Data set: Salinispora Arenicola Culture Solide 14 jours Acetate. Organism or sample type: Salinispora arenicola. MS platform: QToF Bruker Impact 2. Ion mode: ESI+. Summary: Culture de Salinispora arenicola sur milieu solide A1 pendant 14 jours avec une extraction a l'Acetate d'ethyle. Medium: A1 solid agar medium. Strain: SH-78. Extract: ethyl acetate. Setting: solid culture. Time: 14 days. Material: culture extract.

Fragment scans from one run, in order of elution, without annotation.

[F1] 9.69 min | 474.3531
57.0332 / 5
59.0492 / 100
60.0524 / 3
87.0447 / 4
99.0808 / 6
108.0848 / 2
115.0744 / 5
117.0908 / 85
118.0940 / 5
146.1126 / 4
175.1334 / 37
176.1366 / 4
233.1748 / 20
234.1778 / 3

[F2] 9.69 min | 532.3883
45.0334 / 38
57.0692 / 40
59.0493 / 35
89.0600 / 90
117.0901 / 33
133.0861 / 100
165.0920 / 49
177.1116 / 36
233.1897 / 48
277.2157 / 56
403.2350 / 42
515.3557 / 52
515.3662 / 46
532.3844 / 59

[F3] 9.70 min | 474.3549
57.0337 / 9
59.0490 / 100
60.0526 / 5
87.0435 / 2
99.0802 / 7
108.0859 / 3
115.0745 / 6
117.0908 / 74
118.0942 / 5
146.1113 / 3
175.1329 / 29
176.1339 / 2
233.1736 / 12
291.2155 / 2

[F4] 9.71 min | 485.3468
45.0337 / 6
57.0335 / 7
59.0491 / 100
60.0523 / 5
81.0312 / 6
99.0798 / 5
115.0753 / 5
117.0909 / 68
118.0941 / 6
175.1327 / 29
176.1359 / 5
186.1253 / 8
233.1750 / 18
359.2133 / 6

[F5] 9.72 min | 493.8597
57.0333 / 7
59.0490 / 100
60.0522 / 9
81.0313 / 10
89.0604 / 7
99.0795 / 7
115.0760 / 6
117.0911 / 78
175.1333 / 34
176.1311 / 5
186.1238 / 15
215.1443 / 12
233.1748 / 19
291.2188 / 9

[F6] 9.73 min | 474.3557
57.0335 / 9
59.0492 / 100
60.0521 / 2
99.0808 / 4
101.0958 / 2
108.0857 / 3
115.0763 / 4
117.0909 / 56
118.0943 / 4
146.1126 / 3
175.1323 / 26
176.1350 / 3
233.1744 / 12
234.1786 / 2

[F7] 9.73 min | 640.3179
57.0698 / 34
59.0491 / 100
109.1016 / 36
117.0903 / 41
151.0747 / 35
176.1284 / 27
203.1426 / 27
220.1542 / 25
326.1021 / 37
586.2830 / 30
604.2911 / 64
605.2917 / 29
622.3013 / 56
640.3135 / 50

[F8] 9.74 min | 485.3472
57.0335 / 12
59.0487 / 100
81.0317 / 12
89.0590 / 7
117.0910 / 91
118.0942 / 8
175.1318 / 37
176.1365 / 7
186.1245 / 8
233.1748 / 18
233.1863 / 8
291.2119 / 8
291.2226 / 7
331.2152 / 7

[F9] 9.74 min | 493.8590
57.0334 / 6
59.0489 / 100
81.0314 / 6
117.0903 / 79
152.1219 / 5
175.1327 / 28
176.1313 / 5
186.1252 / 17
215.1466 / 8
233.1762 / 17
273.1706 / 5
291.2230 / 11
389.2792 / 5
429.2841 / 6

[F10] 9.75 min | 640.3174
57.0698 / 30
59.0489 / 79
109.1016 / 37
117.0911 / 31
123.0805 / 23
151.0753 / 36
203.1441 / 29
326.1013 / 47
586.2834 / 36
604.2903 / 100
605.3004 / 38
622.3019 / 73
623.3019 / 29
640.3148 / 76

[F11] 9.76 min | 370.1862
91.0552 / 7
105.0333 / 100
105.0701 / 81
106.0371 / 7
115.0539 / 30
132.0805 / 14
143.0482 / 7
178.0777 / 7
193.1003 / 12
203.0835 / 9
221.0963 / 54
222.1005 / 9
342.1847 / 99
343.1857 / 25

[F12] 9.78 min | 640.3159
45.0337 / 31
57.0697 / 34
59.0491 / 99
109.1011 / 53
117.0905 / 45
151.0754 / 42
176.1273 / 34
203.1416 / 30
326.1021 / 56
586.2819 / 43
604.2906 / 100
605.2954 / 40
622.3031 / 81
640.3129 / 79

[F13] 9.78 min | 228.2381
55.0544 / 17
57.0700 / 46
83.0855 / 11
85.1011 / 11
86.0603 / 13
86.0962 / 10
88.0757 / 100
95.0855 / 9
97.1016 / 9
100.0742 / 9
102.0913 / 66
116.1064 / 21
130.1279 / 14
158.1597 / 9

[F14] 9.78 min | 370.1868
91.0543 / 9
105.0336 / 96
105.0707 / 70
106.0371 / 16
106.0720 / 8
115.0546 / 35
119.0850 / 7
132.0832 / 12
193.0993 / 16
203.0897 / 11
221.0991 / 41
222.0962 / 7
342.1849 / 100
343.1907 / 26

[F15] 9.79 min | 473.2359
59.0493 / 22
81.0724 / 10
95.0861 / 29
105.0698 / 19
109.1017 / 15
117.0915 / 23
119.0889 / 8
133.0652 / 13
151.0762 / 42
165.0916 / 10
175.1327 / 17
249.0518 / 100
250.0562 / 12
263.0683 / 18

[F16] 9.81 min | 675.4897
57.0697 / 44
59.0488 / 100
71.0857 / 31
85.1010 / 28
89.0598 / 29
117.0909 / 96
133.0865 / 30
175.1326 / 50
176.1278 / 58
220.1545 / 53
233.1744 / 36
260.7140 / 40
264.1813 / 39
282.7265 / 29

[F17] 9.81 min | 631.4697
45.0337 / 22
57.0698 / 43
59.0492 / 100
85.1012 / 30
89.0594 / 40
117.0909 / 73
124.0806 / 25
133.0852 / 40
175.1325 / 37
176.1275 / 44
177.1114 / 22
220.1529 / 43
264.1794 / 30
308.2055 / 21

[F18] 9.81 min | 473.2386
59.0492 / 14
79.0536 / 12
81.0692 / 12
83.0863 / 13
95.0852 / 34
105.0701 / 24
109.1011 / 14
117.0902 / 18
133.0661 / 11
151.0755 / 36
165.0917 / 17
175.1339 / 18
249.0515 / 100
263.0667 / 36

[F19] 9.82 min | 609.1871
45.0338 / 30
57.0701 / 41
59.0490 / 100
85.1009 / 24
89.0599 / 44
102.0672 / 28
117.0907 / 65
124.0811 / 28
133.0859 / 49
146.0938 / 31
175.1323 / 41
176.1275 / 38
220.1551 / 29
264.1793 / 24

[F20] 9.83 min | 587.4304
45.0336 / 45
57.0696 / 34
59.0490 / 100
89.0599 / 39
102.0677 / 24
117.0908 / 60
124.0808 / 30
133.0859 / 56
146.0934 / 31
175.1328 / 29
176.1288 / 27
177.1131 / 25
220.1527 / 37
264.1802 / 25

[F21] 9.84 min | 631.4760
45.0335 / 32
57.0700 / 41
59.0488 / 100
71.0857 / 28
85.1012 / 41
89.0596 / 46
117.0908 / 88
133.0859 / 42
175.1325 / 46
176.1287 / 37
177.1122 / 28
220.1542 / 47
264.1800 / 36
308.2062 / 25

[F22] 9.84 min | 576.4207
45.0334 / 28
57.0698 / 27
59.0489 / 100
89.0597 / 53
102.0677 / 31
117.0909 / 67
124.0802 / 39
133.0860 / 68
146.0944 / 27
175.1320 / 35
176.1275 / 36
177.1126 / 25
220.1530 / 35
264.1791 / 30

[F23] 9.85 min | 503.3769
57.0337 / 13
59.0489 / 100
60.0523 / 6
99.0805 / 7
108.0866 / 5
115.0744 / 7
117.0909 / 95
118.0948 / 7
146.1123 / 5
157.1219 / 3
175.1327 / 51
176.1367 / 5
233.1759 / 17
291.2154 / 6

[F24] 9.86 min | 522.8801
57.0327 / 13
59.0492 / 98
60.0524 / 7
89.0588 / 8
99.0795 / 8
115.0756 / 7
117.0908 / 100
118.0974 / 11
124.0811 / 7
175.1324 / 37
186.1238 / 40
215.1462 / 12
233.1734 / 28
291.2168 / 10

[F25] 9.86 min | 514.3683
57.0331 / 11
59.0490 / 100
81.0303 / 8
89.0602 / 8
115.0748 / 4
117.0914 / 80
118.0936 / 9
133.0855 / 6
175.1328 / 40
186.1234 / 13
233.1745 / 23
234.1817 / 4
291.2161 / 7
327.2008 / 6

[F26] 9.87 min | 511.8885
45.0335 / 5
57.0331 / 10
59.0490 / 100
89.0589 / 9
99.0803 / 6
115.0751 / 10
117.0910 / 89
118.0950 / 8
133.0858 / 9
175.1325 / 47
176.1326 / 5
233.1752 / 24
291.2142 / 8
327.2016 / 12

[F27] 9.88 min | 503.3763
57.0333 / 8
59.0489 / 100
60.0530 / 3
87.0444 / 2
99.0810 / 5
108.0862 / 3
115.0750 / 7
117.0911 / 57
118.0941 / 4
146.1115 / 4
175.1332 / 27
176.1367 / 3
233.1748 / 12
291.2159 / 3

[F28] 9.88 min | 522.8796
57.0335 / 7
59.0489 / 100
81.0312 / 8
99.0796 / 4
115.0754 / 4
117.0909 / 73
118.0937 / 5
175.1327 / 29
186.1245 / 28
215.1444 / 15
233.1738 / 17
244.1646 / 4
273.1881 / 4
291.2146 / 7

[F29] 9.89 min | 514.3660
57.0331 / 9
59.0488 / 100
81.0308 / 7
89.0598 / 8
99.0809 / 6
115.0751 / 6
117.0907 / 83
118.0938 / 8
133.0863 / 10
175.1328 / 42
186.1236 / 11
233.1740 / 18
291.2148 / 7
327.1999 / 9

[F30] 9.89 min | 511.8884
45.0336 / 5
57.0329 / 14
59.0491 / 100
89.0593 / 12
99.0800 / 6
115.0752 / 8
117.0906 / 84
133.0858 / 11
175.1337 / 42
176.1322 / 4
233.1744 / 20
291.2154 / 5
327.1997 / 17
349.2624 / 5

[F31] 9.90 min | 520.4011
57.0329 / 7
59.0490 / 100
81.0311 / 7
89.0599 / 5
115.0740 / 6
117.0914 / 89
118.0961 / 5
133.0854 / 6
175.1324 / 48
176.1317 / 6
176.1400 / 5
186.1244 / 17
233.1748 / 24
291.2167 / 7

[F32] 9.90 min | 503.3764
57.0334 / 9
59.0490 / 100
60.0519 / 3
99.0807 / 4
101.0965 / 2
115.0755 / 5
117.0908 / 59
118.0938 / 3
137.1061 / 2
146.1124 / 4
175.1329 / 35
176.1358 / 4
233.1744 / 13
291.2158 / 3

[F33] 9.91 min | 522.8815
57.0332 / 7
59.0491 / 100
81.0304 / 7
99.0799 / 6
115.0750 / 7
117.0904 / 69
133.0863 / 6
175.1316 / 32
186.1233 / 24
215.1458 / 9
233.1728 / 14
244.1676 / 5
291.2195 / 7
389.2487 / 5

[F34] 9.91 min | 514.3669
57.0332 / 10
59.0490 / 100
89.0597 / 9
99.0813 / 10
115.0741 / 7
117.0904 / 77
118.0940 / 7
133.0851 / 9
175.1324 / 38
176.1360 / 8
177.1131 / 6
186.1243 / 17
233.1730 / 21
327.2079 / 10

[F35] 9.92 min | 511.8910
57.0335 / 5
59.0485 / 96
81.0306 / 6
89.0596 / 13
115.0751 / 11
117.0906 / 100
118.0945 / 8
133.0850 / 12
175.1325 / 47
176.1335 / 8
186.1229 / 7
233.1761 / 18
291.2159 / 11
327.1998 / 18

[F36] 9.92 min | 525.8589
45.0337 / 20
57.0336 / 22
59.0489 / 100
89.0602 / 38
101.0972 / 18
107.0874 / 21
117.0908 / 96
133.0853 / 34
175.1335 / 33
176.1328 / 29
186.1240 / 35
220.1583 / 23
233.1758 / 36
525.8644 / 38

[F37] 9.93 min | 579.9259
45.0334 / 29
57.0696 / 34
59.0492 / 100
80.0544 / 26
89.0599 / 39
102.0676 / 45
117.0907 / 71
124.0809 / 28
133.0858 / 56
146.0942 / 32
175.1325 / 31
176.1314 / 32
177.1118 / 30
220.1542 / 36

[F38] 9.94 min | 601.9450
45.0337 / 32
57.0697 / 27
59.0491 / 100
85.1011 / 25
89.0594 / 42
102.0677 / 36
117.0908 / 57
124.0809 / 33
133.0858 / 40
146.0935 / 32
168.1066 / 22
175.1321 / 38
176.1289 / 33
220.1550 / 34

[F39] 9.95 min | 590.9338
45.0334 / 31
57.0697 / 40
59.0491 / 100
85.1009 / 24
89.0592 / 36
102.0681 / 34
117.0911 / 77
124.0809 / 37
133.0861 / 47
146.0933 / 30
175.1325 / 30
176.1288 / 46
177.1129 / 25
220.1542 / 37

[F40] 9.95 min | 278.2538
67.0537 / 40
79.0533 / 20
81.0699 / 72
93.0697 / 22
95.0849 / 100
107.0851 / 25
109.1012 / 62
121.1012 / 18
123.1170 / 22
135.1173 / 15
149.0222 / 22
149.1325 / 14
243.2129 / 19
261.2209 / 44

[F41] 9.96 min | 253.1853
55.0558 / 25
81.0694 / 29
91.0556 / 27
95.0494 / 38
95.0852 / 23
97.0283 / 20
98.9840 / 23
105.0691 / 20
107.0863 / 23
109.1033 / 33
112.0517 / 19
140.0469 / 100
141.0577 / 39
153.0579 / 33

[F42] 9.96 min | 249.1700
91.0547 / 21
103.0527 / 11
115.0546 / 22
119.0849 / 42
128.0615 / 41
143.0854 / 100
144.0881 / 12
191.0846 / 45
192.0901 / 13
204.0928 / 11
205.1022 / 48
206.1087 / 13
220.1250 / 39
221.1309 / 27

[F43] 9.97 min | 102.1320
51.9402 / 3
53.0407 / 3
56.0506 / 6
58.0652 / 35
59.0605 / 5
60.0422 / 4
61.0732 / 4
71.0288 / 4
72.0800 / 5
72.9363 / 3
73.0824 / 2
74.0964 / 21
98.0079 / 8
102.1284 / 100

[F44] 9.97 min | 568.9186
45.0334 / 56
59.0486 / 72
80.0547 / 34
87.0438 / 38
89.0600 / 63
102.0675 / 75
117.0911 / 97
124.0809 / 52
133.0856 / 100
146.0933 / 43
175.1326 / 55
176.1282 / 47
220.1528 / 53
264.1768 / 32

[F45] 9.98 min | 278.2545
67.0536 / 33
79.0541 / 20
81.0700 / 73
91.0540 / 18
93.0694 / 38
95.0852 / 100
105.0692 / 18
107.0859 / 29
109.1016 / 48
121.1034 / 23
123.1166 / 28
149.0233 / 22
149.1325 / 18
261.2197 / 44

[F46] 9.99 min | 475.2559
79.0539 / 9
91.0542 / 8
95.0863 / 10
105.0696 / 20
107.0856 / 12
123.0807 / 9
133.0648 / 12
151.0751 / 37
165.0906 / 11
249.0517 / 100
263.0662 / 23
277.0836 / 10
277.0953 / 8
473.3440 / 30

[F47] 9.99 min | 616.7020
45.0336 / 37
57.0696 / 33
59.0491 / 100
80.0545 / 21
89.0599 / 41
102.0677 / 25
117.0909 / 63
124.0808 / 26
133.0856 / 61
146.0934 / 26
175.1335 / 32
177.1121 / 25
220.1540 / 24
233.1738 / 21

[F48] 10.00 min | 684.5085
57.0697 / 43
59.0491 / 100
85.1008 / 28
89.0597 / 51
102.0669 / 29
117.0910 / 100
133.0862 / 66
175.1325 / 56
176.1292 / 47
177.1125 / 33
220.1539 / 51
233.1750 / 32
260.7152 / 35
264.1812 / 29

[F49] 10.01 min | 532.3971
57.0334 / 7
59.0488 / 100
60.0525 / 4
87.0435 / 3
99.0802 / 6
115.0754 / 9
117.0910 / 81
118.0940 / 7
146.1121 / 6
175.1333 / 47
176.1337 / 4
204.1523 / 3
233.1745 / 21
291.2217 / 5

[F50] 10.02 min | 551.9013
45.0339 / 7
57.0335 / 11
59.0489 / 100
81.0319 / 7
89.0603 / 6
115.0750 / 6
117.0907 / 76
118.0936 / 6
175.1324 / 28
186.1238 / 27
215.1453 / 16
233.1753 / 15
244.1676 / 9
291.2194 / 7

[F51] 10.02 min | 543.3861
57.0334 / 13
59.0489 / 100
60.0518 / 5
81.0322 / 9
89.0604 / 5
115.0755 / 7
117.0913 / 94
118.0940 / 6
133.0849 / 5
175.1334 / 45
186.1235 / 19
215.1453 / 8
233.1745 / 17
291.2163 / 11

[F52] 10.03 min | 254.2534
55.0540 / 100
57.0697 / 81
67.0541 / 17
69.0697 / 87
71.0855 / 20
81.0698 / 27
83.0854 / 62
86.0597 / 18
95.0853 / 28
97.1012 / 44
100.0757 / 26
114.0913 / 23
135.1165 / 20
219.2115 / 24

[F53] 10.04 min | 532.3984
57.0332 / 8
59.0490 / 100
60.0528 / 2
99.0808 / 6
101.0957 / 2
115.0755 / 6
117.0908 / 70
118.0949 / 5
146.1119 / 6
175.1330 / 38
204.1537 / 3
233.1747 / 17
234.1791 / 3
291.2168 / 4

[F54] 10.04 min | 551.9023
57.0331 / 9
59.0489 / 100
60.0525 / 5
81.0307 / 6
89.0600 / 4
99.0807 / 4
115.0750 / 4
117.0904 / 58
175.1322 / 22
186.1241 / 22
215.1444 / 17
233.1744 / 12
244.1656 / 6
291.2145 / 6

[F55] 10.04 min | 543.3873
57.0335 / 10
59.0489 / 100
81.0310 / 6
99.0798 / 5
115.0744 / 5
117.0910 / 68
118.0947 / 6
133.0858 / 4
175.1324 / 32
186.1249 / 21
215.1450 / 9
233.1745 / 16
291.2183 / 7
389.2505 / 3

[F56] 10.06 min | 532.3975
57.0332 / 10
59.0490 / 100
60.0525 / 3
99.0807 / 4
108.0868 / 2
115.0755 / 5
117.0907 / 67
118.0941 / 7
146.1122 / 6
175.1326 / 37
176.1358 / 4
233.1744 / 15
234.1789 / 3
291.2137 / 4

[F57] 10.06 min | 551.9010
57.0334 / 9
57.0700 / 5
59.0489 / 100
99.0795 / 5
115.0750 / 6
117.0906 / 63
118.0937 / 5
175.1315 / 27
176.1324 / 6
186.1249 / 27
215.1448 / 13
233.1752 / 16
244.1672 / 8
291.2152 / 7

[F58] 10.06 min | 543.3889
57.0332 / 6
59.0491 / 100
81.0312 / 9
99.0807 / 6
115.0753 / 5
117.0909 / 83
118.0936 / 5
133.0849 / 5
175.1327 / 31
176.1353 / 7
186.1245 / 19
215.1453 / 6
233.1757 / 17
291.2161 / 9

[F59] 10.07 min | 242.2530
55.0540 / 12
57.0699 / 51
71.0861 / 15
74.0590 / 31
88.0749 / 100
97.0638 / 13
102.0916 / 69
106.0760 / 14
116.1089 / 21
120.0800 / 19
128.0650 / 13
137.0970 / 14
172.1715 / 15
190.9575 / 15

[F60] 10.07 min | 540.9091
57.0337 / 10
59.0489 / 100
80.0551 / 6
87.0438 / 6
89.0592 / 8
115.0751 / 12
117.0907 / 97
118.0945 / 5
133.0863 / 8
175.1327 / 48
177.1114 / 6
186.1253 / 7
233.1749 / 21
291.2155 / 6
